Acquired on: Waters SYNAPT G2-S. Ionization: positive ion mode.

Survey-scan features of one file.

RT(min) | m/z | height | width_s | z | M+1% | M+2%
22.40 | 186.1851 | 4.3e2 | 46 | - | - | -
22.40 | 630.3149 | 3.8e2 | 37 | - | - | -
22.46 | 787.5941 | 1.0e3 | 81 | - | - | -
22.46 | 577.3670 | 9.5e2 | 230 | 1 | 53 | -
22.46 | 561.3696 | 7.4e2 | 128 | - | - | -
22.46 | 830.6767 | 6.1e2 | 54 | - | - | -
22.46 | 343.0128 | 6.1e2 | 53 | - | - | -
22.46 | 233.1626 | 4.3e2 | 34 | - | - | -
22.46 | 551.3253 | 4.1e2 | 24 | - | - | -
22.46 | 540.4447 | 4.0e2 | 24 | - | - | -
22.46 | 622.3968 | 3.5e2 | 32 | - | - | -
22.55 | 813.6274 | 1.2e3 | 70 | - | - | -
22.55 | 790.6323 | 4.9e2 | 65 | - | - | -
22.55 | 211.1805 | 4.0e2 | 32 | - | - | -
22.60 | 665.4211 | 7.1e2 | 90 | - | - | -
22.60 | 837.6090 | 7.0e2 | 103 | - | - | -
22.60 | 696.6446 | 6.9e2 | 32 | - | - | -
22.60 | 335.1246 | 6.7e2 | 78 | - | - | -
22.60 | 709.4473 | 6.4e2 | 201 | - | - | -
22.60 | 318.2790 | 5.8e2 | 135 | - | - | -
22.60 | 847.6938 | 5.7e2 | 46 | - | - | -
22.60 | 427.3880 | 4.8e2 | 93 | - | - | -
22.60 | 441.2964 | 4.7e2 | 49 | - | - | -
22.60 | 226.1434 | 4.3e2 | 29 | - | - | -
22.60 | 603.5328 | 4.1e2 | 41 | - | - | -
22.66 | 846.7026 | 1.6e3 | 37 | - | - | -
22.66 | 761.3885 | 9.7e2 | 110 | - | - | -
22.66 | 710.2004 | 8.2e2 | 62 | - | - | -
22.66 | 685.4381 | 6.6e2 | 32 | - | - | -
22.66 | 564.3562 | 6.5e2 | 120 | - | - | -
22.66 | 649.4242 | 5.8e2 | 140 | - | - | -
22.66 | 327.0777 | 5.2e2 | 58 | - | - | -
22.66 | 750.5674 | 5.1e2 | 36 | - | - | -
22.66 | 774.5951 | 4.8e2 | 37 | - | - | -
22.66 | 473.3194 | 4.8e2 | 71 | - | - | -
22.66 | 400.9839 | 4.5e2 | 20 | - | - | -
22.66 | 355.1541 | 4.2e2 | 32 | - | - | -
22.66 | 190.1436 | 4.0e2 | 71 | - | - | -
22.74 | 844.6770 | 1.3e3 | 86 | - | - | -
22.74 | 787.6154 | 9.0e2 | 91 | - | - | -
22.74 | 607.3907 | 8.7e2 | 29 | - | - | -
22.74 | 365.2756 | 7.1e2 | 86 | - | - | -
22.74 | 416.0375 | 6.5e2 | 66 | - | - | -
22.74 | 733.5252 | 6.2e2 | 22 | - | - | -
22.74 | 331.1507 | 5.6e2 | 78 | - | - | -
22.74 | 459.3062 | 5.5e2 | 151 | - | - | -
22.74 | 261.1956 | 5.3e2 | 22 | - | - | -
22.74 | 547.3515 | 5.0e2 | 34 | - | - | -
22.74 | 388.2520 | 4.7e2 | 58 | - | - | -
22.74 | 318.7197 | 4.6e2 | 20 | - | - | -
22.74 | 264.1944 | 4.2e2 | 32 | - | - | -
22.74 | 335.1674 | 4.1e2 | 25 | - | - | -
22.74 | 678.4689 | 3.7e2 | 37 | - | - | -
22.74 | 244.7872 | 3.4e2 | 37 | - | - | -
22.74 | 638.6051 | 3.3e2 | 42 | - | - | -
22.80 | 843.6891 | 1.5e3 | 22 | - | - | -
22.80 | 788.6182 | 9.0e2 | 71 | - | - | -
22.80 | 841.6406 | 7.5e2 | 61 | - | - | -
22.80 | 631.1149 | 7.2e2 | 58 | - | - | -
22.80 | 718.5175 | 5.6e2 | 58 | - | - | -
22.80 | 459.2773 | 5.4e2 | 49 | - | - | -
22.80 | 429.2962 | 4.4e2 | 58 | - | - | -
22.88 | 817.6498 | 1.3e3 | 61 | - | - | -
22.88 | 673.3356 | 9.5e2 | 90 | - | - | -
22.88 | 294.2050 | 9.1e2 | 194 | - | - | -
22.88 | 327.2027 | 8.6e2 | 37 | - | - | -
22.88 | 813.6400 | 7.7e2 | 53 | - | - | -
22.88 | 814.6346 | 7.2e2 | 71 | - | - | -
22.88 | 539.1630 | 6.6e2 | 90 | - | - | -
22.88 | 225.1964 | 6.1e2 | 58 | - | - | -
22.88 | 567.3291 | 6.0e2 | 86 | - | - | -
22.88 | 731.5271 | 5.6e2 | 34 | - | - | -
22.88 | 679.4431 | 5.1e2 | 24 | - | - | -
22.88 | 403.3591 | 4.4e2 | 78 | - | - | -
22.88 | 838.2301 | 3.5e2 | 29 | - | - | -
22.94 | 308.1874 | 1.2e3 | 61 | - | - | -
22.94 | 664.4442 | 8.2e2 | 66 | - | - | -
22.94 | 367.1562 | 6.9e2 | 49 | - | - | -
22.94 | 787.6255 | 5.6e2 | 46 | - | - | -
22.94 | 371.3265 | 4.9e2 | 41 | - | - | -
22.94 | 309.1884 | 4.9e2 | 25 | - | - | -
22.94 | 705.5065 | 4.3e2 | 32 | - | - | -
22.94 | 709.1264 | 3.4e2 | 37 | - | - | -
23.02 | 787.5999 | 9.2e2 | 49 | - | - | -
23.02 | 230.1513 | 9.1e2 | 149 | - | - | -
23.02 | 837.6002 | 7.4e2 | 37 | - | - | -
23.02 | 759.5581 | 7.4e2 | 53 | - | - | -
23.02 | 523.4692 | 6.8e2 | 44 | - | - | -
23.02 | 103.9558 | 6.4e2 | 223 | - | - | -
23.02 | 556.4396 | 5.4e2 | 53 | - | - | -
23.02 | 737.4791 | 4.5e2 | 32 | - | - | -
23.02 | 322.7135 | 4.4e2 | 49 | - | - | -
23.02 | 193.1695 | 4.4e2 | 54 | - | - | -
23.02 | 358.0652 | 3.8e2 | 53 | - | - | -
23.02 | 564.6039 | 3.4e2 | 46 | - | - | -
23.02 | 824.5623 | 3.2e2 | 34 | - | - | -
23.08 | 410.2807 | 5.5e2 | 49 | - | - | -
23.08 | 323.1298 | 5.4e2 | 29 | - | - | -
23.08 | 234.1852 | 4.7e2 | 29 | - | - | -
23.14 | 603.5245 | 7.1e2 | 66 | - | - | -
